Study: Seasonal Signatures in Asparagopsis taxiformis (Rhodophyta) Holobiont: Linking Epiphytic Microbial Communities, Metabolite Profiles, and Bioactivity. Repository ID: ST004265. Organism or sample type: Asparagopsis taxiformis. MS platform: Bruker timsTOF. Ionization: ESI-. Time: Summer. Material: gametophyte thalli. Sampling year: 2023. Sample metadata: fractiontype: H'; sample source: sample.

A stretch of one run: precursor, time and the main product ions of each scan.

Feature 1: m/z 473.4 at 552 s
(219.1; 25)
(457.4; 31)
(473.4; 100)

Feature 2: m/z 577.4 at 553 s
(103.5; 42)
(225.2; 38)
(229.1; 22)
(229.2; 45)
(243.2; 100)
(319.2; 23)
(333.2; 58)
(349.2; 81)
(575.4; 27)
(577.4; 46)

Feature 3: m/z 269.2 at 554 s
(131.2; 2)
(269.2; 100)

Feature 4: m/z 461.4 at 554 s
(119.0; 4)
(126.9; 5)
(345.3; 7)
(399.4; 11)
(405.3; 5)
(425.3; 8)
(443.4; 100)
(444.4; 43)
(445.4; 5)
(461.4; 80)

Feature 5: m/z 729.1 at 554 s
(126.9; 8)
(255.2; 70)
(256.2; 8)
(641.4; 5)
(672.8; 4)
(691.1; 5)
(693.1; 5)
(694.1; 4)
(727.1; 36)
(729.1; 100)

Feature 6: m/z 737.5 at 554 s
(126.9; 5)
(737.5; 100)

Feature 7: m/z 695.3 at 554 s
(126.9; 10)
(255.2; 10)
(695.3; 6)
(695.3; 100)

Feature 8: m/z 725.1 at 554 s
(691.1; 9)
(725.1; 100)

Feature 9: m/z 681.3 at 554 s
(126.9; 100)
(681.3; 55)

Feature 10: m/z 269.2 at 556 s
(193.5; 2)
(269.2; 100)

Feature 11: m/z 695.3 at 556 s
(255.2; 10)
(327.3; 5)
(447.1; 4)
(638.9; 5)
(695.3; 100)
(695.4; 6)

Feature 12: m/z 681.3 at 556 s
(126.9; 100)
(654.3; 16)
(681.3; 51)
